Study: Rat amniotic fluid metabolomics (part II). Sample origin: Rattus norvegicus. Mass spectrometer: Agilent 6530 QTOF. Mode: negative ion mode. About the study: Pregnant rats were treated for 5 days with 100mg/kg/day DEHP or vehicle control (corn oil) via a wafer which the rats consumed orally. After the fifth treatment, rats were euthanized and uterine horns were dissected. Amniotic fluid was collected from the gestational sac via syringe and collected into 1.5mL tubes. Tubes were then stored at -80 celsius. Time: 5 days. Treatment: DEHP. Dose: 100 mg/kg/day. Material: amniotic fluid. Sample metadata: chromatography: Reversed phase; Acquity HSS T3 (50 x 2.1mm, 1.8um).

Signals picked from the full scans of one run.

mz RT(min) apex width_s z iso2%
644.850 0.71 1.9e3 3 - -
420.999 0.71 1.9e3 3 - -
196.811 0.71 1.9e3 2 - -
528.775 0.71 1.9e3 4 - -
411.018 0.71 1.9e3 3 - -
522.925 0.71 1.9e3 3 - -
470.820 0.71 1.8e3 4 - -
352.897 0.71 1.7e3 3 - -
524.778 0.71 1.7e3 4 - -
742.942 0.71 1.6e3 2 - -
586.732 0.71 1.4e3 3 - -
624.865 0.71 1.4e3 3 - -
199.930 0.71 1.4e3 6 - -
568.915 0.71 1.4e3 3 - -
371.021 0.71 1.3e3 4 - -
704.805 0.71 1.3e3 3 - -
726.788 0.71 1.3e3 3 - -
702.818 0.71 1.2e3 3 - -
281.907 0.71 1.1e3 3 - -
784.754 0.71 1.0e3 3 - -
644.691 0.71 1.0e3 4 - -
462.803 0.71 1.0e3 4 - -
359.030 0.72 4.0e3 3 - -
444.835 0.72 3.3e3 4 - -
279.908 0.72 2.8e3 4 - -
586.892 0.72 2.4e3 3 - -
324.982 0.72 1.9e3 5 - -
706.964 0.72 1.7e3 2 - -
584.734 0.72 1.6e3 4 - -
402.848 0.72 1.2e3 3 - -
546.954 0.72 1.1e3 2 - -
130.996 0.72 1.0e3 3 - -
354.925 0.72 9.4e2 3 - -
310.965 0.73 3.9e3 5 - -
474.031 0.73 1.4e3 3 - -
412.884 0.73 1.3e3 3 - -
282.005 0.74 3.1e3 2 - -
261.022 0.74 1.6e3 3 - -
114.054 0.74 1.2e3 4 - -
209.068 0.75 3.4e3 5 - -
184.020 0.75 2.8e3 5 - -
205.838 0.75 2.3e3 3 - -
207.836 0.75 2.3e3 3 - -
278.829 0.75 1.4e3 3 - -
278.896 0.75 1.1e3 3 - -
276.831 0.75 1.0e3 5 - -
160.911 0.75 1.0e3 3 - -
206.001 0.76 3.9e3 3 - -
225.061 0.76 3.7e3 5 - -
162.837 0.76 3.3e3 7 - -
234.859 0.76 1.6e3 6 - -
102.956 0.76 1.5e3 3 - -
207.998 0.76 1.4e3 3 - -
160.959 0.76 1.3e3 4 - -
186.978 0.76 1.1e3 2 - -
293.054 0.76 1.0e3 5 - -
150.040 0.76 1.0e3 4 - -
252.947 0.76 9.9e2 2 - -
294.813 0.76 9.2e2 4 - -
236.857 0.77 1.4e3 4 - -
257.819 0.77 1.2e3 4 - -
160.059 0.77 1.2e3 4 - -
156.915 0.77 1.2e3 4 - -
255.822 0.77 1.0e3 3 - -
223.973 0.78 4.1e3 3 1 28
215.885 0.78 3.9e3 3 - -
322.858 0.78 1.7e3 3 - -
88.982 0.78 1.1e3 3 - -
143.033 0.78 1.0e3 7 - -
125.872 0.78 1.0e3 6 - -
307.944 0.78 9.1e2 2 - -
206.940 0.79 4.2e3 3 - -
262.898 0.79 2.9e3 3 - -
122.024 0.79 2.4e3 4 - -
266.925 0.79 2.0e3 4 - -
103.003 0.79 1.6e3 4 - -
384.949 0.79 1.6e3 3 - -
376.913 0.79 1.5e3 3 - -
140.997 0.79 1.4e3 5 - -
283.063 0.79 1.4e3 3 - -
303.920 0.79 1.3e3 3 - -
316.956 0.79 4.3e3 3 - -
318.953 0.79 2.9e3 2 - -
285.083 0.79 2.2e3 3 - -
238.046 0.79 1.2e3 4 - -
371.010 0.80 4.1e3 3 - -
303.031 0.80 3.9e3 4 - -
267.070 0.80 3.7e3 3 - -
326.988 0.80 3.0e3 3 - -
203.030 0.80 2.7e3 3 - -
320.984 0.80 2.7e3 3 - -
253.091 0.80 2.2e3 4 - -
231.046 0.80 1.6e3 5 - -
428.966 0.80 1.5e3 3 - -
350.108 0.80 1.4e3 4 - -
311.032 0.80 1.3e3 3 - -
364.993 0.80 1.1e3 4 - -
197.023 0.80 1.1e3 4 - -
251.076 0.80 9.9e2 4 - -
381.037 0.81 2.3e3 3 - -
425.064 0.81 1.7e3 4 - -
263.008 0.81 1.6e3 3 - -
173.099 0.81 1.6e3 6 - -
419.046 0.81 1.6e3 3 - -
673.230 0.81 1.1e3 6 - -
382.978 0.81 1.0e3 2 - -
307.035 0.82 4.9e3 4 - -
238.038 0.82 3.5e3 3 - -
410.019 0.82 2.5e3 5 - -
231.962 0.82 2.3e3 5 - -
254.981 0.82 2.2e3 7 - -
420.051 0.82 1.5e3 6 - -
85.029 0.82 1.1e3 10 - -
381.975 0.82 1.1e3 3 - -
286.056 0.83 3.1e3 5 - -
300.007 0.83 3.0e3 7 - -
306.032 0.83 2.1e3 3 - -
303.916 0.83 1.8e3 5 - -
357.972 0.83 1.4e3 5 - -
464.076 0.83 1.3e3 3 - -
506.992 0.83 1.1e3 2 - -
414.031 0.83 9.9e2 9 - -
459.056 0.83 9.7e2 3 - -
342.044 0.84 4.2e3 5 - -
290.875 0.84 3.2e3 3 - -
346.051 0.84 2.5e3 8 - -
347.049 0.84 2.4e3 3 - -
359.995 0.84 1.9e3 4 - -
364.022 0.84 1.7e3 4 - -
639.065 0.84 1.6e3 2 - -
421.988 0.84 1.5e3 3 - -
581.103 0.84 1.5e3 3 - -
572.017 0.84 1.3e3 3 - -
134.867 0.84 1.2e3 6 - -
405.017 0.84 1.2e3 4 - -
115.010 0.84 1.2e3 4 - -
69.034 0.84 1.0e3 5 - -
399.009 0.84 4.5e3 3 - -
547.999 0.84 2.1e3 3 - -
490.040 0.84 1.9e3 3 - -
424.063 0.84 1.8e3 2 - -
385.052 0.84 1.4e3 3 - -
697.025 0.84 1.3e3 2 - -
503.086 0.84 1.2e3 2 - -
572.181 0.84 1.2e3 6 - -
603.962 0.84 1.2e3 3 - -
340.023 0.84 1.1e3 3 - -
291.991 0.84 1.1e3 6 - -
253.980 0.84 1.0e3 4 - -
542.083 0.84 1.0e3 2 - -
245.950 0.85 4.1e3 4 - -
341.040 0.85 3.4e3 4 - -
305.941 0.85 3.3e3 6 - -
349.123 0.85 3.1e3 5 - -
68.996 0.85 3.1e3 7 - -
452.938 0.85 2.4e3 4 - -
327.928 0.85 1.7e3 4 - -
246.057 0.85 1.6e3 4 - -
478.956 0.85 1.3e3 3 - -
385.889 0.85 1.2e3 6 - -
451.029 0.85 1.1e3 4 - -
192.026 0.86 2.8e3 4 - -
301.912 0.86 2.0e3 6 - -
277.071 0.86 1.9e3 12 - -
363.024 0.86 1.8e3 5 - -
307.939 0.86 1.5e3 3 - -
385.883 0.86 9.5e2 5 - -
512.893 0.86 9.3e2 4 - -
389.053 0.87 2.7e3 8 - -
88.040 0.87 1.9e3 5 - -
221.069 0.87 9.8e2 9 - -
229.047 0.88 3.5e3 4 - -
196.025 0.88 2.6e3 6 - -
209.066 0.88 1.7e3 8 - -
115.017 0.88 1.3e3 4 - -
269.958 0.88 1.1e3 5 - -
310.890 0.88 9.1e2 3 - -
173.988 0.89 4.2e3 4 - -
479.116 0.89 1.8e3 5 - -
239.067 0.89 1.6e3 2 - -
231.047 0.89 1.5e3 3 - -
443.099 0.89 1.2e3 3 - -
447.007 0.89 1.2e3 6 - -
146.078 0.89 3.7e3 4 - -
116.034 0.89 2.9e3 8 - -
320.062 0.89 2.5e3 7 - -
332.958 0.89 1.5e3 5 - -
379.097 0.89 1.3e3 8 - -
206.940 0.89 1.3e3 9 - -
356.100 0.89 1.2e3 3 - -
187.105 0.90 4.2e3 2 - -
248.051 0.90 3.1e3 3 1 -
206.002 0.90 2.5e3 5 - -
374.117 0.90 2.4e3 5 1 -
302.040 0.90 2.3e3 4 - -
244.061 0.90 1.9e3 7 - -
197.025 0.90 1.2e3 6 - -
177.038 0.90 9.8e2 7 - -
223.082 0.90 9.6e2 5 - -
260.056 0.91 4.6e3 6 1 -
163.059 0.91 3.4e3 5 - -
295.985 0.91 3.2e3 9 - -
360.126 0.91 2.7e3 8 - -
159.030 0.91 1.4e3 8 - -
164.947 0.91 9.8e2 3 - -
426.147 0.91 9.2e2 4 - -
262.058 0.92 3.8e3 4 - -
166.048 0.92 2.0e3 4 - -
283.050 0.92 1.9e3 5 - -
204.014 0.92 1.4e3 3 - -
352.046 0.93 1.8e3 3 - -
289.068 0.93 1.2e3 4 - -
134.868 0.93 1.1e3 4 - -
418.028 0.93 1.0e3 6 - -
252.982 0.94 2.3e3 14 - -
326.984 0.94 1.5e3 6 - -
227.016 0.94 3.3e3 4 - -
71.014 0.94 2.7e3 4 - -
243.966 0.94 2.5e3 2 - -
270.093 0.94 2.2e3 6 - -
379.965 0.94 1.7e3 7 - -
375.027 0.94 1.4e3 5 - -
353.943 0.94 1.2e3 6 - -
445.006 0.94 1.2e3 2 - -
350.040 0.95 4.2e3 9 1 -
126.999 0.95 4.1e3 4 - -
221.013 0.95 4.0e3 5 - -
441.080 0.95 3.9e3 6 - -
333.093 0.95 3.7e3 6 1 -
404.102 0.95 3.7e3 4 - -
269.025 0.95 3.5e3 10 - -
184.020 0.95 2.4e3 8 - -
325.063 0.95 2.3e3 4 - -
360.067 0.95 2.1e3 12 - -
285.072 0.95 1.8e3 5 - -
73.041 0.95 1.6e3 4 - -
495.133 0.95 1.5e3 5 - -
361.133 0.95 1.3e3 4 - -
503.065 0.95 9.3e2 6 - -
424.136 0.96 4.7e3 7 1 -
146.046 0.96 3.3e3 4 - -
263.012 0.96 2.3e3 7 - -
282.039 0.96 1.8e3 3 - -
443.085 0.96 1.8e3 4 - -
357.974 0.96 1.8e3 9 - -
320.986 0.96 1.6e3 6 - -
305.937 0.96 1.5e3 4 - -
185.013 0.96 1.4e3 8 - -
154.060 0.96 1.4e3 10 - -
501.042 0.96 1.1e3 9 - -
397.981 0.96 1.1e3 8 - -
329.106 0.96 9.3e2 7 - -
113.022 0.99 3.3e3 8 - -
306.937 0.99 1.5e3 8 - -
371.016 0.99 1.4e3 6 - -
147.090 0.99 1.2e3 8 - -
462.053 0.99 1.1e3 7 - -
359.043 0.99 1.3e3 3 - -
134.866 0.99 1.2e3 4 - -
325.015 1.00 4.7e3 3 - -
381.033 1.00 3.0e3 6 - -
318.996 1.00 2.2e3 3 - -
286.963 1.00 9.2e2 5 - -
288.987 1.01 4.9e3 6 - -
448.994 1.01 3.7e3 4 - -
416.057 1.01 3.7e3 6 - -
272.958 1.01 2.4e3 4 - -
144.030 1.01 2.0e3 8 - -
328.921 1.01 1.9e3 5 - -
382.978 1.01 1.5e3 3 - -
333.959 1.01 1.4e3 4 - -
546.960 1.01 1.4e3 3 - -
330.918 1.01 1.4e3 3 - -
249.985 1.01 1.3e3 4 - -
474.016 1.01 1.2e3 3 - -
641.021 1.01 1.1e3 4 - -
506.951 1.01 1.1e3 2 - -
213.002 1.02 3.1e3 4 - -
524.980 1.02 2.2e3 4 - -
428.019 1.02 1.7e3 3 - -
619.042 1.02 1.7e3 3 - -
394.075 1.02 1.6e3 6 - -
420.998 1.02 1.6e3 3 - -
442.977 1.02 1.5e3 4 - -
209.065 1.02 1.5e3 18 - -
360.063 1.02 1.5e3 15 - -
354.934 1.03 2.0e3 5 - -
209.061 1.03 1.7e3 5 - -
204.941 1.03 1.2e3 9 - -
230.956 1.03 1.1e3 3 - -
247.040 1.04 2.0e3 5 - -
217.077 1.04 1.8e3 3 - -
957.968 1.04 1.3e3 15 - -
218.981 1.04 1.2e3 11 - -
266.935 1.04 1.1e3 7 - -
215.885 1.04 1.3e3 11 - -
380.018 1.04 9.1e2 5 - -
331.026 1.05 4.6e3 3 - -
166.014 1.05 4.1e3 12 - -
213.888 1.05 1.9e3 12 - -
99.008 1.05 1.5e3 4 - -
246.062 1.05 9.2e2 5 - -
342.054 1.06 2.4e3 5 - -
196.959 1.06 2.2e3 5 - -
320.073 1.06 2.1e3 6 - -
85.029 1.06 1.5e3 4 - -
280.930 1.06 1.1e3 4 - -
185.006 1.07 3.5e3 5 - -
176.974 1.07 3.3e3 3 - -
195.810 1.07 2.2e3 6 - -
279.858 1.07 1.2e3 4 - -
277.861 1.07 1.2e3 4 - -
139.000 1.07 1.1e3 4 - -
142.050 1.07 1.1e3 6 - -
206.987 1.08 1.2e3 4 - -
197.807 1.09 2.5e3 5 - -
199.804 1.09 1.3e3 7 - -
230.964 1.09 1.2e3 3 - -
160.841 1.10 2.5e3 13 - -
306.014 1.10 1.7e3 6 - -
379.959 1.11 1.1e3 12 - -
102.956 1.11 1.1e3 10 - -
162.838 1.12 2.1e3 13 - -
249.053 1.12 1.5e3 5 - -
131.041 1.13 1.3e3 7 - -
268.044 1.13 1.1e3 11 - -
225.000 1.13 9.8e2 5 - -
288.983 1.14 1.0e3 5 - -
307.939 1.14 1.5e3 16 - -
207.052 1.14 1.0e3 4 - -
297.997 1.16 1.5e3 4 - -
205.034 1.16 1.0e3 5 - -
290.875 1.17 3.2e3 4 - -
288.878 1.17 3.1e3 4 - -
399.008 1.17 2.9e3 4 - -
342.044 1.17 2.1e3 4 - -
255.821 1.17 1.3e3 8 - -
315.971 1.17 1.3e3 5 - -
359.983 1.17 1.2e3 6 - -
245.948 1.17 1.2e3 5 - -
394.976 1.17 1.1e3 3 - -
339.018 1.17 1.1e3 4 - -
305.941 1.18 2.9e3 9 - -
389.050 1.18 2.8e3 6 1 54
337.018 1.18 2.6e3 4 - -
399.006 1.18 2.6e3 4 - -
243.954 1.18 1.6e3 6 - -
264.012 1.18 1.5e3 4 - -
133.049 1.18 1.3e3 7 - -
257.820 1.18 1.2e3 8 - -
327.926 1.18 1.0e3 7 - -
443.095 1.18 1.0e3 4 - -
399.075 1.19 2.1e3 4 - -
482.114 1.19 1.5e3 4 - -
367.935 1.19 1.4e3 4 - -
473.022 1.19 1.2e3 6 - -
534.148 1.19 9.6e2 5 - -
386.128 1.19 9.6e2 5 - -
321.990 1.19 9.2e2 6 - -
451.038 1.19 2.1e3 7 - -
159.029 1.22 1.5e3 11 - -
393.072 1.22 1.1e3 3 - -
71.014 1.22 9.9e2 5 - -
293.070 1.23 1.7e3 3 - -
249.055 1.23 1.7e3 8 - -
152.029 1.23 1.5e3 6 - -
359.974 1.23 1.2e3 8 - -
288.986 1.23 1.0e3 3 - -
302.020 1.23 1.0e3 4 - -
221.007 1.23 9.6e2 3 - -
174.959 1.24 2.8e3 7 - -
306.011 1.24 2.5e3 16 - -
88.041 1.24 2.0e3 4 - -
412.024 1.24 1.1e3 7 - -
270.963 1.24 1.0e3 5 - -
316.040 1.24 2.8e3 15 1 -
333.098 1.25 2.1e3 6 - -
379.956 1.25 1.8e3 8 1 -
404.128 1.25 1.8e3 4 - -
463.120 1.25 1.6e3 5 - -
350.107 1.25 1.4e3 6 - -
354.057 1.25 9.8e2 6 - -
111.015 1.25 9.2e2 24 - -
310.024 1.26 2.5e3 8 - -
129.024 1.26 1.7e3 4 - -
290.077 1.26 9.5e2 5 - -
509.068 1.26 9.3e2 6 - -
221.005 1.26 9.1e2 6 - -
379.959 1.27 2.0e3 7 - -
242.061 1.27 1.5e3 6 - -
165.033 1.27 1.3e3 5 - -
205.087 1.27 1.2e3 4 - -
419.969 1.27 1.0e3 8 - -
583.012 1.28 9.7e2 6 - -
360.128 1.29 3.8e3 6 - -
525.054 1.29 2.6e3 6 1 15
305.939 1.29 1.8e3 5 - -
638.116 1.29 1.5e3 4 1 46
321.995 1.29 1.5e3 9 - -
451.107 1.29 1.4e3 5 - -
